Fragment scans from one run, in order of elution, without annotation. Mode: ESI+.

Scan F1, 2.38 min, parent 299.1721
MINOR (below 10%) at m/z 130.085; 136.091; 144.077; 164.084; 182.091; 199.119; 281.164.
MAJOR (above 10% of base peak) at m/z 153.103; 171.116; 299.172.

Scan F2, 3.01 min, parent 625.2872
MINOR (below 10%) at m/z 287.139; 393.972; 455.988; 475.996; 477.989; 541.011; 558.018.
MAJOR (above 10% of base peak) at m/z 540.008; 622.028; 623.033.

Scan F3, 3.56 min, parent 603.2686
MINOR (below 10%) at m/z 246.073; 264.084; 281.091; 417.170; 433.173.
MAJOR (above 10% of base peak) at m/z 227.059; 245.070; 263.081; 415.164; 416.168.

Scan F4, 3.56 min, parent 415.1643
MINOR (below 10%) at m/z 171.033; 189.046; 228.063; 264.082; 415.165.
MAJOR (above 10% of base peak) at m/z 209.049; 227.060; 245.070; 246.073; 263.081.

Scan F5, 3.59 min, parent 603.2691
MINOR (below 10%) at m/z 233.085; 264.086; 281.092; 417.165.
MAJOR (above 10% of base peak) at m/z 227.060; 245.071; 263.081; 415.164; 416.162; 419.170.

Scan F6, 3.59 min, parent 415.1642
MINOR (below 10%) at m/z 105.069; 152.071; 228.065; 264.082.
MAJOR (above 10% of base peak) at m/z 189.046; 209.047; 227.060; 245.070; 263.081; 413.246.

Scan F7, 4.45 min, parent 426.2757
MINOR (below 10%) at m/z 83.087; 97.066; 122.094; 144.100.
MAJOR (above 10% of base peak) at m/z 272.149; 295.154; 300.183; 301.193; 302.194; 426.275.

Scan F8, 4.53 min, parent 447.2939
MINOR (below 10%) at m/z 105.072; 159.078; 161.096; 171.033; 253.080; 287.112; 445.230.
MAJOR (above 10% of base peak) at m/z 133.066; 136.062; 447.293.

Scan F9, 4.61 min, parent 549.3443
MINOR (below 10%) at m/z 123.042; 424.259; 426.273; 477.286; 547.319.
MAJOR (above 10% of base peak) at m/z 299.177; 300.183; 301.187; 425.267; 549.344.

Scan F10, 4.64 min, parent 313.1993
MINOR (below 10%) at m/z 147.117; 182.072; 207.081; 225.092; 235.080; 267.102; 271.152.
MAJOR (above 10% of base peak) at m/z 253.087; 254.091; 313.199.

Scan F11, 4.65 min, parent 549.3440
MINOR (below 10%) at m/z 84.082; 123.043.
MAJOR (above 10% of base peak) at m/z 299.176; 300.184; 301.188; 424.256; 425.269; 426.274; 547.332; 549.343.

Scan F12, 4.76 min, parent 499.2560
MINOR (below 10%) at m/z 251.095; 257.109; 270.108; 288.123; 323.139.
MAJOR (above 10% of base peak) at m/z 269.107; 287.118; 305.127; 306.131; 499.258.

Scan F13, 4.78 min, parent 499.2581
MINOR (below 10%) at m/z 270.109; 323.133; 386.270.
MAJOR (above 10% of base peak) at m/z 251.097; 269.107; 287.118; 288.121; 305.128; 306.131; 499.257.

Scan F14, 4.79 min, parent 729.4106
MINOR (below 10%) at m/z 123.042; 369.188; 501.255; 727.411.
MAJOR (above 10% of base peak) at m/z 269.110; 287.117; 305.128; 306.138; 499.257; 500.259.

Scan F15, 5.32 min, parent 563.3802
MINOR (below 10%) at m/z 109.102; 123.043; 170.997; 295.150; 395.240; 461.260; 503.322.
MAJOR (above 10% of base peak) at m/z 561.326; 563.376.

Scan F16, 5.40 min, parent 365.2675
MINOR (below 10%) at m/z 84.080; 97.067; 121.062; 164.084; 305.135; 363.245.
MAJOR (above 10% of base peak) at m/z 365.267.

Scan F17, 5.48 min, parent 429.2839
MINOR (below 10%) at m/z 105.071; 107.086; 133.103; 134.069; 136.061; 151.077; 388.242.
MAJOR (above 10% of base peak) at m/z 133.065; 387.235; 429.283.

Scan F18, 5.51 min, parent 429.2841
MINOR (below 10%) at m/z 93.070; 107.086; 131.087; 134.069; 136.065; 159.117; 387.235; 388.242.
MAJOR (above 10% of base peak) at m/z 133.065; 429.283.

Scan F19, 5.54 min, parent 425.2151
MAJOR (above 10% of base peak) at m/z 107.087; 121.101; 123.043; 147.118; 157.100; 179.072; 235.124; 237.110; 295.146; 387.236.

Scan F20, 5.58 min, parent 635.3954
MINOR (below 10%) at m/z 189.124; 189.164; 268.083; 333.205; 575.296; 601.351; 633.313; 633.430.
MAJOR (above 10% of base peak) at m/z 563.378; 635.396.

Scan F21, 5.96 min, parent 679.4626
MINOR (below 10%) at m/z 261.221; 271.128; 282.145; 295.149; 353.203; 437.195; 450.234; 676.338.
MAJOR (above 10% of base peak) at m/z 677.409; 679.465.

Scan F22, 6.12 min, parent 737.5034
MINOR (below 10%) at m/z 137.054; 193.088; 277.145; 281.137; 295.152.
MAJOR (above 10% of base peak) at m/z 737.503.

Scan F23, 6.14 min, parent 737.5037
MINOR (below 10%) at m/z 123.043; 221.115; 345.150; 383.185; 423.182; 735.428.
MAJOR (above 10% of base peak) at m/z 737.504.

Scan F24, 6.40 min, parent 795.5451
MINOR (below 10%) at m/z 295.152; 397.195; 398.219; 793.412.
MAJOR (above 10% of base peak) at m/z 795.544.

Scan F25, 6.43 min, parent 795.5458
MINOR (below 10%) at m/z 177.132; 237.107; 499.243; 793.511.
MAJOR (above 10% of base peak) at m/z 795.547.

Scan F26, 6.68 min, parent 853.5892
MINOR (below 10%) at m/z 421.231; 520.965; 719.419.
MAJOR (above 10% of base peak) at m/z 853.587.

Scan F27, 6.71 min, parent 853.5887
MINOR (below 10%) at m/z 483.268; 529.251; 851.530.
MAJOR (above 10% of base peak) at m/z 853.588.

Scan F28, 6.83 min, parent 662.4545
MINOR (below 10%) at m/z 619.404.
MAJOR (above 10% of base peak) at m/z 662.454.

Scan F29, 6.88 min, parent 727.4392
MINOR (below 10%) at m/z 133.087; 181.084; 197.082; 237.110; 247.203; 291.229; 413.188; 724.471; 725.399.
MAJOR (above 10% of base peak) at m/z 727.437.

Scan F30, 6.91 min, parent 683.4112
MINOR (below 10%) at m/z 139.072; 177.113; 327.145; 341.204; 367.186; 680.470; 681.469.
MAJOR (above 10% of base peak) at m/z 123.044; 681.407; 683.410.

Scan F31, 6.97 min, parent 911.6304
MINOR (below 10%) at m/z 131.092; 341.202; 909.572.
MAJOR (above 10% of base peak) at m/z 911.628.

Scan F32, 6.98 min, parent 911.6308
MINOR (below 10%) at m/z 267.120; 297.132; 909.563.
MAJOR (above 10% of base peak) at m/z 911.632.

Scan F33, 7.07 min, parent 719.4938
MINOR (below 10%) at m/z 137.058; 293.134; 295.153; 297.126; 319.231; 421.232; 661.475; 717.472.
MAJOR (above 10% of base peak) at m/z 719.493.

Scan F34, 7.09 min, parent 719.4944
MINOR (below 10%) at m/z 255.122; 345.236; 351.187; 357.230; 678.451.
MAJOR (above 10% of base peak) at m/z 719.493.

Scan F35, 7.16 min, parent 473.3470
MINOR (below 10%) at m/z 94.065; 123.080; 142.085; 209.077; 237.111; 373.228; 470.339; 471.306.
MAJOR (above 10% of base peak) at m/z 154.088; 473.346.

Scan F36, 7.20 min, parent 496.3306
MINOR (below 10%) at m/z 123.044; 161.097; 179.071; 181.085; 193.086; 235.131; 237.109; 251.125; 323.144.
MAJOR (above 10% of base peak) at m/z 496.331.

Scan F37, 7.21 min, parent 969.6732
MINOR (below 10%) at m/z 197.116; 343.226; 363.180; 413.185; 967.611.
MAJOR (above 10% of base peak) at m/z 969.675.

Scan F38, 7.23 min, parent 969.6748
MINOR (below 10%) at m/z 365.160; 967.607.
MAJOR (above 10% of base peak) at m/z 969.674.

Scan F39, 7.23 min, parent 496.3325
MINOR (below 10%) at m/z 237.107; 249.112; 267.119; 321.234; 339.224; 343.222; 355.216; 397.164.
MAJOR (above 10% of base peak) at m/z 123.043; 496.331.

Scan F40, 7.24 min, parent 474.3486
MAJOR (above 10% of base peak) at m/z 59.050; 109.101; 117.094; 373.225; 474.350.

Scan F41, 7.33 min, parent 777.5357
MINOR (below 10%) at m/z 197.085; 343.230; 421.187.
MAJOR (above 10% of base peak) at m/z 777.535.

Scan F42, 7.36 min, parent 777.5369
MINOR (below 10%) at m/z 123.042; 151.110; 237.112; 343.226; 481.366; 735.505.
MAJOR (above 10% of base peak) at m/z 777.537.

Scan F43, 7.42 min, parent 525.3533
MINOR (below 10%) at m/z 175.031; 179.068; 223.096; 251.124; 283.115; 295.114; 295.155; 312.152; 523.337.
MAJOR (above 10% of base peak) at m/z 525.352.

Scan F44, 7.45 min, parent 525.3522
MINOR (below 10%) at m/z 123.042; 181.087; 209.076; 237.111; 265.131; 281.140; 323.145; 335.191.
MAJOR (above 10% of base peak) at m/z 525.353.

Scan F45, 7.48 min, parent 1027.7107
MINOR (below 10%) at m/z 409.216; 1025.660.
MAJOR (above 10% of base peak) at m/z 1027.719.

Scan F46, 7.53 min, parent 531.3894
MINOR (below 10%) at m/z 179.104; 181.083; 239.095; 311.153.
MAJOR (above 10% of base peak) at m/z 123.042; 531.387.

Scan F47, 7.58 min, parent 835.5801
MINOR (below 10%) at m/z 123.043; 197.080.
MAJOR (above 10% of base peak) at m/z 835.576.

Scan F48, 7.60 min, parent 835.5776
MAJOR (above 10% of base peak) at m/z 835.579.

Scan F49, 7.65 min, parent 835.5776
MINOR (below 10%) at m/z 835.391; 835.460.
MAJOR (above 10% of base peak) at m/z 835.577.

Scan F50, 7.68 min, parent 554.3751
MINOR (below 10%) at m/z 193.086; 237.107; 478.239; 479.243; 524.266; 536.274.
MAJOR (above 10% of base peak) at m/z 535.273; 551.268; 552.269; 554.371.

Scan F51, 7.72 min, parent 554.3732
MINOR (below 10%) at m/z 123.042; 137.058; 267.117; 478.236; 479.242; 535.276; 551.368.
MAJOR (above 10% of base peak) at m/z 551.266; 552.267; 554.372.

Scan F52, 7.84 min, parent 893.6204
MINOR (below 10%) at m/z 237.113; 437.216.
MAJOR (above 10% of base peak) at m/z 893.621.

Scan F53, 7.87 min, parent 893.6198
MINOR (below 10%) at m/z 197.082; 269.139.
MAJOR (above 10% of base peak) at m/z 893.622.

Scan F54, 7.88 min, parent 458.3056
MINOR (below 10%) at m/z 109.066; 121.062; 123.042; 123.079; 157.088; 181.086; 195.101; 197.080; 237.112.
MAJOR (above 10% of base peak) at m/z 458.304.

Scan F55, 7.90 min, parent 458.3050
MINOR (below 10%) at m/z 137.058; 165.090; 237.109.
MAJOR (above 10% of base peak) at m/z 123.043; 179.071; 197.078; 458.304.

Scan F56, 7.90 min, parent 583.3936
MINOR (below 10%) at m/z 123.043; 137.059; 181.082; 209.082; 219.144; 237.112; 293.176; 295.150; 581.308.
MAJOR (above 10% of base peak) at m/z 583.394.

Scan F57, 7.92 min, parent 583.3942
MINOR (below 10%) at m/z 123.041; 175.133; 195.101; 209.074; 221.116; 237.109; 281.135; 295.157; 581.287.
MAJOR (above 10% of base peak) at m/z 583.394.

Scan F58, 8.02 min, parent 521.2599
MINOR (below 10%) at m/z 123.043; 181.088; 237.107; 291.159; 449.273; 462.241; 463.242; 493.263.
MAJOR (above 10% of base peak) at m/z 519.266; 521.258.

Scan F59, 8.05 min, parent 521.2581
MINOR (below 10%) at m/z 123.044; 195.102; 235.135.
MAJOR (above 10% of base peak) at m/z 462.248; 519.266; 521.257.

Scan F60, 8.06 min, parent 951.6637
MINOR (below 10%) at m/z 197.081; 209.079.
MAJOR (above 10% of base peak) at m/z 951.663.

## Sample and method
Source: Ceratotherium simum simum
Acquired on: maXis
Preparation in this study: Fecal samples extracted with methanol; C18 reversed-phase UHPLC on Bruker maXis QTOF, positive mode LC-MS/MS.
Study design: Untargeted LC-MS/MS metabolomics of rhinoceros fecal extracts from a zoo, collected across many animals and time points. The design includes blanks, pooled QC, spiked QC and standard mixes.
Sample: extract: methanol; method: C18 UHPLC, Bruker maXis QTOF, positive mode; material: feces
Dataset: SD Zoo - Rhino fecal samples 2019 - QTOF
